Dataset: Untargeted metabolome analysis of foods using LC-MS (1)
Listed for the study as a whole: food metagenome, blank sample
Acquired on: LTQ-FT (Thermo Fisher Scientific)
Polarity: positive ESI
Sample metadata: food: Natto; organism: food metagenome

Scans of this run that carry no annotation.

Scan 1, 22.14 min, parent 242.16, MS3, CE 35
Major (> 50 %) | 196.110
Minor (≤ 10 %) | 225.159, 224.149, 128.988, 82.876

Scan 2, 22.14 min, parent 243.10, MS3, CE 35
Major (> 50 %) | 225.004, 197.063
Moderate (10–50 %) | 131.946
Minor (≤ 10 %) | 226.009, 214.984, 198.031, 196.150, 140.928, 129.079, 82.921

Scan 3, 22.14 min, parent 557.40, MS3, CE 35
Major (> 50 %) | 539.372, 470.335, 460.340, 452.272
Moderate (10–50 %) | 345.228, 328.209, 323.319, 305.326, 241.059, 226.084
Minor (≤ 10 %) | 373.372, 219.700, 213.188, 212.158

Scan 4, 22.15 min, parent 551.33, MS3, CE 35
Major (> 50 %) | 523.452, 452.265
Moderate (10–50 %) | 533.207, 323.175
Minor (≤ 10 %) | 488.217, 454.295, 436.948, 434.315, 417.249, 406.307, 389.365, 357.405, 355.272, 339.266

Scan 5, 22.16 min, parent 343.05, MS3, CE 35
Major (> 50 %) | 325.094
Moderate (10–50 %) | 297.119, 174.975
Minor (≤ 10 %) | 326.231, 308.342, 271.950, 159.007, 156.978, 128.922, 117.936

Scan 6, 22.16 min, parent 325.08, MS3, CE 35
Major (> 50 %) | 297.187
Minor (≤ 10 %) | 280.157, 278.991, 226.061, 207.994, 180.149, 158.483, 79.887

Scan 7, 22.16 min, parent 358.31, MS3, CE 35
Major (> 50 %) | 226.052
Moderate (10–50 %) | 341.198
Minor (≤ 10 %) | 340.263, 271.115, 261.152, 244.131, 243.068, 198.157

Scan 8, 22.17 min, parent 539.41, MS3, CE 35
Major (> 50 %) | 467.376
Moderate (10–50 %) | 522.435, 511.403, 494.385, 424.257, 352.247
Minor (≤ 10 %) | 521.437, 504.285, 425.476, 381.322, 369.393, 255.086, 254.102, 237.114

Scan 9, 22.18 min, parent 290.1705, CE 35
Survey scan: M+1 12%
Major (> 50 %) | 272.223
Minor (≤ 10 %) | 171.062, 156.169

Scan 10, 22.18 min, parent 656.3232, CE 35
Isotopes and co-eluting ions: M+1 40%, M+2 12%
Major (> 50 %) | 557.403, 551.337, 460.323
Moderate (10–50 %) | 638.305, 422.365
Minor (≤ 10 %) | 639.408, 533.329, 523.522, 452.326, 442.232, 394.319, 355.155, 323.273, 226.064

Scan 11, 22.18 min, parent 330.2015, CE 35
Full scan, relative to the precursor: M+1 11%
Major (> 50 %) | 156.038
Moderate (10–50 %) | 313.256, 312.147
Minor (≤ 10 %) | 321.134, 295.204, 294.178, 285.137, 284.201, 267.219, 243.071, 217.085, 202.205, 200.971, 147.075

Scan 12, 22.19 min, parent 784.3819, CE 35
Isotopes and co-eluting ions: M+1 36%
Major (> 50 %) | 685.385, 588.416, 551.386
Moderate (10–50 %) | 767.469, 766.399, 638.443, 620.389, 452.324
Minor (≤ 10 %) | 749.519, 570.458, 533.433, 523.375, 442.294, 422.289

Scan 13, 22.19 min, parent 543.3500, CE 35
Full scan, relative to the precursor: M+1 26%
Major (> 50 %) | 525.386, 331.222, 244.193
Moderate (10–50 %) | 313.042, 226.252
Minor (≤ 10 %) | 526.213, 513.458, 508.400, 507.304, 490.249, 454.310, 444.406, 397.168, 295.239

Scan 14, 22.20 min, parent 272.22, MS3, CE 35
Major (> 50 %) | 158.997
Minor (≤ 10 %) | 254.115, 227.134

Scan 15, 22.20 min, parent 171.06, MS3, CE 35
Major (> 50 %) | 143.008, 85.907
Minor (≤ 10 %) | 153.832, 114.960

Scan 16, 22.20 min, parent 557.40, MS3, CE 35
Major (> 50 %) | 460.255, 452.346, 345.315
Moderate (10–50 %) | 539.395, 495.402, 470.352, 424.494, 355.221, 328.187, 323.258, 305.153
Minor (≤ 10 %) | 442.349, 363.268, 226.099

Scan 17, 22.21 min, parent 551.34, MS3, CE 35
Major (> 50 %) | 523.436, 452.351
Moderate (10–50 %) | 534.262, 454.413, 323.284
Minor (≤ 10 %) | 533.334, 437.263, 436.348, 434.089, 417.224, 406.110, 357.267, 355.325, 340.186

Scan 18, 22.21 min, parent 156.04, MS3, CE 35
Major (> 50 %) | 87.980
Moderate (10–50 %) | 138.120, 136.052, 70.021
Minor (≤ 10 %) | 138.967, 127.963, 121.006, 110.100, 97.041, 96.172, 85.982, 84.902, 71.056, 68.861

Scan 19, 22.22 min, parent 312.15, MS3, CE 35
Major (> 50 %) | 295.237, 294.244, 284.145, 267.211
Moderate (10–50 %) | 266.203, 199.123, 181.262
Minor (≤ 10 %) | 277.254, 268.091, 240.387, 182.185, 156.106, 155.063, 152.918

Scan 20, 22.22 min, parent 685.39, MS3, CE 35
Major (> 50 %) | 668.460, 667.341, 588.472, 557.470, 539.368, 452.325
Moderate (10–50 %) | 650.371, 570.418, 473.202, 442.262, 424.327, 323.174, 305.253, 258.038

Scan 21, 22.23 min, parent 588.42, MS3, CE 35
Major (> 50 %) | 570.400, 442.250, 355.243
Moderate (10–50 %) | 571.256, 553.186, 424.316, 345.217, 226.049
Minor (≤ 10 %) | 553.814, 535.412, 491.159, 363.116, 258.361, 241.131

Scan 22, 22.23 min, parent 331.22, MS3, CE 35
Major (> 50 %) | 313.211, 147.030
Moderate (10–50 %) | 301.155, 295.272, 244.226, 185.000, 157.060, 130.056, 129.017
Minor (≤ 10 %) | 295.985, 266.595, 258.259, 226.249, 203.211

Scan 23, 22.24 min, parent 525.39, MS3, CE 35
Major (> 50 %) | 244.299
Moderate (10–50 %) | 507.470, 495.591, 379.457, 313.298, 295.232, 226.226
Minor (≤ 10 %) | 508.496, 394.727, 367.486, 296.196, 282.410, 268.276, 167.153

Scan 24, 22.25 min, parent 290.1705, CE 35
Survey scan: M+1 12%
Major (> 50 %) | 272.149
Minor (≤ 10 %) | 171.102

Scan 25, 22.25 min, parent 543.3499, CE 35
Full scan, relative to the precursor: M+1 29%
Major (> 50 %) | 525.365, 331.197, 244.138
Moderate (10–50 %) | 226.138
Minor (≤ 10 %) | 526.322, 513.350, 508.429, 507.392, 444.387, 397.477, 341.249, 313.345, 312.693, 295.263

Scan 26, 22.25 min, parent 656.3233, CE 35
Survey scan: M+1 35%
Major (> 50 %) | 557.370, 551.331, 460.287
Moderate (10–50 %) | 638.331, 422.398
Minor (≤ 10 %) | 639.336, 620.416, 523.437, 452.375, 443.256, 442.254, 394.338, 355.229, 226.120

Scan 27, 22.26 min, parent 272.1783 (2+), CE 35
Major (> 50 %) | 331.245
Moderate (10–50 %) | 444.394, 263.134, 213.071, 185.025
Minor (≤ 10 %) | 359.300, 159.068

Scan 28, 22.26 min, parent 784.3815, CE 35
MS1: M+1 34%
Major (> 50 %) | 685.380, 588.425
Moderate (10–50 %) | 767.505, 766.515, 638.433, 620.384, 551.379, 452.397
Minor (≤ 10 %) | 765.874, 571.297, 570.368, 523.463, 422.312, 355.298

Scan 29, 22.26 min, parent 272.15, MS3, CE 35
Major (> 50 %) | 158.959
Minor (≤ 10 %) | 254.110, 227.200

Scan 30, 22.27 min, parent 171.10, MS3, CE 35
Major (> 50 %) | 142.961, 85.957
Minor (≤ 10 %) | 127.540

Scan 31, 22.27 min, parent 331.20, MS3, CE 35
Major (> 50 %) | 313.268, 301.250, 295.220, 147.091
Moderate (10–50 %) | 244.295, 185.104, 157.052, 130.062, 128.955
Minor (≤ 10 %) | 296.390, 283.166, 279.137, 265.348, 226.261

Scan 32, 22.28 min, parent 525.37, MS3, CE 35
Major (> 50 %) | 507.609, 495.425, 313.265, 295.251, 244.228
Moderate (10–50 %) | 426.408, 414.359, 397.403, 379.327, 282.253, 278.208, 250.213, 226.223
Minor (≤ 10 %) | 253.160

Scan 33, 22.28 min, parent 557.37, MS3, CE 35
Major (> 50 %) | 539.281, 460.287, 452.375
Moderate (10–50 %) | 470.331, 424.230, 355.279, 345.210, 328.261, 323.284, 305.229, 240.054, 226.127
Minor (≤ 10 %) | 495.195, 240.999

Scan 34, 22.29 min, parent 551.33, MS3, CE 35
Major (> 50 %) | 523.358, 452.353
Moderate (10–50 %) | 533.256, 454.239, 434.116
Minor (≤ 10 %) | 534.484, 406.375, 389.195, 357.336, 355.188, 340.265, 339.575, 323.206, 305.289

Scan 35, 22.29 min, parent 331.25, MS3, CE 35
Major (> 50 %) | 313.310, 295.230, 147.079
Moderate (10–50 %) | 301.215, 244.226, 185.019, 130.089, 129.044
Minor (≤ 10 %) | 296.356, 277.070, 265.176, 226.168, 203.099, 157.065

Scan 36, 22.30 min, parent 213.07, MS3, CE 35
Major (> 50 %) | 185.107
Minor (≤ 10 %) | 195.899

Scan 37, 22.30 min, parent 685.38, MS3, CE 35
Major (> 50 %) | 668.555, 667.486, 588.428, 539.420, 452.313
Moderate (10–50 %) | 570.341, 557.453, 521.367, 473.315, 442.268, 424.376, 355.166, 323.088, 305.196

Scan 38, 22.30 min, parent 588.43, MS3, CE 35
Major (> 50 %) | 571.479, 570.464, 442.379, 355.165
Moderate (10–50 %) | 554.436, 553.594, 552.483, 501.223, 424.318, 363.075, 345.356, 328.357, 226.127
Minor (≤ 10 %) | 501.863

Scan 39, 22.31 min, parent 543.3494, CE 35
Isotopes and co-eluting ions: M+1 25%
Major (> 50 %) | 525.384, 331.231, 244.153
Moderate (10–50 %) | 313.339, 226.095
Minor (≤ 10 %) | 513.425, 508.439, 507.468, 444.422, 397.162, 300.172, 295.197, 252.886, 209.197

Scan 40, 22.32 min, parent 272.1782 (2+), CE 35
Major (> 50 %) | 331.232
Moderate (10–50 %) | 444.321, 263.198, 213.007, 185.159
Minor (≤ 10 %) | 159.091

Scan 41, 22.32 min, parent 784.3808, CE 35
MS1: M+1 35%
Major (> 50 %) | 685.450, 588.336
Moderate (10–50 %) | 767.413, 766.444, 638.386, 620.388, 551.417, 452.285
Minor (≤ 10 %) | 570.364, 523.366, 442.163, 422.350, 355.228, 323.186

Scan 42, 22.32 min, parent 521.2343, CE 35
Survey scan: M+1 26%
Major (> 50 %) | 244.164
Minor (≤ 10 %) | 504.310, 503.175, 502.219, 227.079

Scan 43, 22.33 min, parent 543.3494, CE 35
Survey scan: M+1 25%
Major (> 50 %) | 525.455, 331.200, 244.153
Moderate (10–50 %) | 526.393, 332.212, 313.223, 226.120
Minor (≤ 10 %) | 513.483, 508.513, 444.271, 397.406, 295.287, 245.216, 227.172

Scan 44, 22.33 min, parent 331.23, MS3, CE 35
Major (> 50 %) | 313.275, 295.233, 147.053
Moderate (10–50 %) | 301.183, 226.168, 184.979, 130.062, 129.397
Minor (≤ 10 %) | 296.223, 277.619, 244.226, 171.302, 157.020, 154.764

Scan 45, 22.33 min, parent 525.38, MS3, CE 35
Major (> 50 %) | 313.320, 295.207, 244.154
Moderate (10–50 %) | 507.427, 495.460, 489.255, 379.206, 296.064, 278.239, 239.429, 226.078, 181.096
Minor (≤ 10 %) | 454.374, 426.490

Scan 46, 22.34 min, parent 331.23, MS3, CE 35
Major (> 50 %) | 313.232, 295.284, 147.046
Moderate (10–50 %) | 301.297, 244.167, 185.071, 156.971, 130.059, 128.984
Minor (≤ 10 %) | 283.354, 278.183, 277.319, 226.224, 203.155

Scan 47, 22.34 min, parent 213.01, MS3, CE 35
Major (> 50 %) | 185.145

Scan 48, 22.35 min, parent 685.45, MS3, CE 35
Major (> 50 %) | 668.379, 667.393, 588.372, 539.285, 452.312
Moderate (10–50 %) | 650.421, 557.268, 521.201, 473.229, 442.086, 424.214, 355.277, 323.173, 305.184

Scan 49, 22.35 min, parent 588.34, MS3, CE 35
Major (> 50 %) | 571.445, 570.316, 442.279, 355.230
Moderate (10–50 %) | 553.408, 552.659, 424.292, 363.046, 345.202, 327.099, 226.098
Minor (≤ 10 %) | 543.211, 240.360, 208.987

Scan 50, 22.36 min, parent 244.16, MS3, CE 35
Major (> 50 %) | 227.062, 146.984
Minor (≤ 10 %) | 226.072, 209.181, 199.100, 198.323, 129.960

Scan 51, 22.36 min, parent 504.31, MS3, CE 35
Major (> 50 %) | 358.208, 244.307
Moderate (10–50 %) | 487.135, 486.250, 347.137
Minor (≤ 10 %) | 461.552, 407.170, 376.312, 356.056, 330.293, 329.452, 272.411, 227.119, 170.092

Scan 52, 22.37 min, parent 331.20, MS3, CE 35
Major (> 50 %) | 313.342, 301.298, 295.249, 147.050, 130.054
Moderate (10–50 %) | 244.232, 226.211, 185.076, 129.139
Minor (≤ 10 %) | 296.285, 283.036, 278.364, 203.273, 157.028

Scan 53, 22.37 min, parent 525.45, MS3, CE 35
Major (> 50 %) | 507.573, 495.450, 313.183, 244.135
Moderate (10–50 %) | 397.332, 301.041, 296.225, 295.257, 226.283
Minor (≤ 10 %) | 315.215, 282.268, 279.189, 278.235, 205.480

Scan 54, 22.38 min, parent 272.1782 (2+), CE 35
Major (> 50 %) | 331.246
Moderate (10–50 %) | 444.314, 263.193, 213.028, 185.107
Minor (≤ 10 %) | 332.355, 159.143

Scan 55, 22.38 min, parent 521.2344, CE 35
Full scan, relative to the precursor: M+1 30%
Major (> 50 %) | 244.149
Minor (≤ 10 %) | 504.315, 503.488, 502.296, 227.069

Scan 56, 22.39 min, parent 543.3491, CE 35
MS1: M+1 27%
Major (> 50 %) | 525.417, 331.251, 244.198
Moderate (10–50 %) | 526.391, 332.271, 245.203, 226.230
Minor (≤ 10 %) | 513.443, 508.446, 444.433, 397.279, 313.212, 296.272, 295.366

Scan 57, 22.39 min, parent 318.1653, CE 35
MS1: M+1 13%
Major (> 50 %) | 229.080, 204.992
Moderate (10–50 %) | 300.147, 147.959
Minor (≤ 10 %) | 309.285, 299.369, 283.195, 282.160, 273.205, 272.033, 254.041, 247.075, 199.107, 170.965

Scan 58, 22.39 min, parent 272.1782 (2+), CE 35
Major (> 50 %) | 331.209
Moderate (10–50 %) | 332.195, 263.301, 213.020, 185.051
Minor (≤ 10 %) | 445.310, 444.359, 214.096, 186.051, 159.028

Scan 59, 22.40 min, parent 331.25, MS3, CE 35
Major (> 50 %) | 313.229, 295.269, 147.000
Moderate (10–50 %) | 301.272, 244.188, 184.909, 130.031, 129.046
Minor (≤ 10 %) | 283.427, 277.446, 226.191, 203.241, 202.356, 156.962

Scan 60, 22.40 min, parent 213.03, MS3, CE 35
Major (> 50 %) | 185.064

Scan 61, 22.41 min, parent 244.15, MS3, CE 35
Major (> 50 %) | 227.145, 146.953
Moderate (10–50 %) | 129.838
Minor (≤ 10 %) | 226.108, 198.253

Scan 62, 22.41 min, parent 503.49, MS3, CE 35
Major (> 50 %) | 486.519, 485.851, 358.092
Moderate (10–50 %) | 465.554, 412.350, 358.768, 292.180, 244.333
Minor (≤ 10 %) | 475.006, 455.210, 444.649, 442.155, 329.106, 226.131

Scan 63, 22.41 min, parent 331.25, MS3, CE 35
Major (> 50 %) | 313.229, 295.223, 147.081, 129.945
Moderate (10–50 %) | 301.326, 296.311, 244.116, 184.966
Minor (≤ 10 %) | 278.113, 277.456, 234.334, 226.115, 203.151, 129.096

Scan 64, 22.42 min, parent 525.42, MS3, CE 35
Major (> 50 %) | 313.260, 295.181, 244.201
Moderate (10–50 %) | 507.483, 495.457, 397.365, 379.289, 296.224, 282.255, 278.012, 226.137
Minor (≤ 10 %) | 256.073, 240.039, 209.108

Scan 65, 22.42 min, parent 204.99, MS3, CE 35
Major (> 50 %) | 187.041, 158.953
Minor (≤ 10 %) | 170.023, 140.809, 89.934, 69.746

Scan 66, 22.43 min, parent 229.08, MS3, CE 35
Major (> 50 %) | 85.941
Moderate (10–50 %) | 201.033, 183.167
Minor (≤ 10 %) | 185.202, 168.346, 157.155, 124.119

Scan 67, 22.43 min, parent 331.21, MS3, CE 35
Major (> 50 %) | 313.328, 147.036
Moderate (10–50 %) | 301.229, 295.229, 244.144, 184.938, 157.073, 130.084, 129.006
Minor (≤ 10 %) | 296.164, 278.302, 277.236, 226.128, 203.140

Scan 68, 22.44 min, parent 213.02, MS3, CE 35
Major (> 50 %) | 185.122

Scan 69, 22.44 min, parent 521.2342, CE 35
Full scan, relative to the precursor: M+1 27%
Major (> 50 %) | 244.127
Minor (≤ 10 %) | 504.333, 503.363, 502.439, 278.119, 227.126

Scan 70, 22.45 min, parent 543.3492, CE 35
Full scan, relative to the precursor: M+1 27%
Major (> 50 %) | 525.418, 331.230, 244.128
Moderate (10–50 %) | 526.417, 332.207, 313.261, 226.064
Minor (≤ 10 %) | 513.478, 508.452, 507.439, 397.267, 296.228, 295.185, 245.195

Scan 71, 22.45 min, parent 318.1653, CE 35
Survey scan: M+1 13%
Major (> 50 %) | 229.046, 205.037
Moderate (10–50 %) | 300.122, 148.073
Minor (≤ 10 %) | 309.013, 283.152, 282.036, 273.239, 272.022, 254.070, 247.175, 199.067, 186.994, 171.120

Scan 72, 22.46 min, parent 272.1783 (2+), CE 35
Major (> 50 %) | 331.233
Moderate (10–50 %) | 444.311, 332.266, 263.278, 213.033, 185.148
Minor (≤ 10 %) | 445.380, 214.084, 186.142

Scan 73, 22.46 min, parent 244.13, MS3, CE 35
Major (> 50 %) | 227.133, 146.995
Moderate (10–50 %) | 129.939
Minor (≤ 10 %) | 226.179, 199.008, 198.184, 128.913, 69.895

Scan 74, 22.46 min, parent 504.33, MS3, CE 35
Major (> 50 %) | 358.259, 244.268
Moderate (10–50 %) | 486.344
Minor (≤ 10 %) | 502.513, 487.355, 447.778

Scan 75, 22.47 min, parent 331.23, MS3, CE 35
Major (> 50 %) | 313.343, 147.009
Moderate (10–50 %) | 301.373, 295.334, 185.083, 157.086, 129.897
Minor (≤ 10 %) | 296.216, 277.310, 244.188, 226.140, 203.067, 171.051, 129.001

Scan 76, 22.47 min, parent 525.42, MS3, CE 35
Major (> 50 %) | 313.240, 244.236
Moderate (10–50 %) | 508.340, 507.468, 495.475, 379.381, 301.275, 296.184, 295.202, 282.361, 226.186
Minor (≤ 10 %) | 278.242, 277.227, 249.970

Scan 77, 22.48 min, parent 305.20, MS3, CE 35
Major (> 50 %) | 262.161
Moderate (10–50 %) | 288.209, 259.158, 190.037, 158.115
Minor (≤ 10 %) | 287.360, 270.333, 246.161, 243.973, 242.203, 217.243, 140.061, 120.028, 112.033

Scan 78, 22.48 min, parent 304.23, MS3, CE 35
Major (> 50 %) | 287.192, 262.289, 245.148
Moderate (10–50 %) | 288.129, 259.261, 244.193, 158.019
Minor (≤ 10 %) | 286.072, 276.298, 242.039, 217.169, 114.853

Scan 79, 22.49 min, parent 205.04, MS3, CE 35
Major (> 50 %) | 187.019, 159.047
Minor (≤ 10 %) | 169.915, 168.803, 147.964, 89.978

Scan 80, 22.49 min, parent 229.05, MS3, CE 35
Major (> 50 %) | 85.921
Moderate (10–50 %) | 201.122, 183.093, 168.050
Minor (≤ 10 %) | 212.292, 210.896, 185.289, 169.243, 167.085, 156.996, 71.916

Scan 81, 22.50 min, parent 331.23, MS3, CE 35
Major (> 50 %) | 313.265, 146.981, 130.033
Moderate (10–50 %) | 301.349, 295.207, 244.112, 185.009, 156.978, 129.052
Minor (≤ 10 %) | 296.132, 278.252, 277.363, 226.100, 203.106

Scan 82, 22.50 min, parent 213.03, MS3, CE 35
Major (> 50 %) | 185.112

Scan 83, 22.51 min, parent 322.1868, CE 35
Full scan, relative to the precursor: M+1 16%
Major (> 50 %) | 305.206
Moderate (10–50 %) | 304.231, 263.232, 190.121, 175.092
Minor (≤ 10 %) | 288.129, 287.227, 262.164, 260.302, 245.194, 217.157, 158.141, 157.027, 140.070

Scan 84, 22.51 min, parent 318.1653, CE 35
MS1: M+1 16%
Major (> 50 %) | 205.110
Moderate (10–50 %) | 300.109, 229.064, 199.121, 147.971
Minor (≤ 10 %) | 283.187, 281.943, 273.258, 272.198, 254.027, 247.181, 187.150, 171.037, 130.018

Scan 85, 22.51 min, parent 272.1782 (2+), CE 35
Major (> 50 %) | 331.167
Moderate (10–50 %) | 444.347, 332.271, 263.300, 213.021, 185.045
Minor (≤ 10 %) | 445.452, 214.059, 186.089

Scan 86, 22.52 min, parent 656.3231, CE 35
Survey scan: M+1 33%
Major (> 50 %) | 557.329, 551.363, 460.294
Moderate (10–50 %) | 639.352, 638.343, 558.308, 552.351, 461.335, 422.312
Minor (≤ 10 %) | 443.388, 442.248, 423.318, 355.281, 226.081

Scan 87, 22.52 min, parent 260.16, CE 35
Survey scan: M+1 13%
Major (> 50 %) | 243.067, 242.165
Minor (≤ 10 %) | 250.806, 236.911, 147.013, 142.947, 129.042

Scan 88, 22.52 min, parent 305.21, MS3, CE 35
Major (> 50 %) | 262.248
Moderate (10–50 %) | 288.235, 259.254, 190.145, 158.092
Minor (≤ 10 %) | 260.217, 245.241, 244.153, 242.046, 217.231, 140.055, 115.015, 112.013, 97.072

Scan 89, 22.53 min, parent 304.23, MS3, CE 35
Major (> 50 %) | 288.166, 287.213, 262.212, 245.189
Moderate (10–50 %) | 259.293, 244.175
Minor (≤ 10 %) | 276.174, 270.467, 263.230, 242.251, 184.262, 158.075, 114.943, 111.964

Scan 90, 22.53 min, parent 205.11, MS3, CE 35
Major (> 50 %) | 187.073, 159.044
Minor (≤ 10 %) | 170.069, 168.924, 89.922

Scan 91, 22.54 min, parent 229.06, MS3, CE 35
Major (> 50 %) | 85.967
Moderate (10–50 %) | 200.998
Minor (≤ 10 %) | 212.295, 184.958, 183.042, 157.033, 140.867
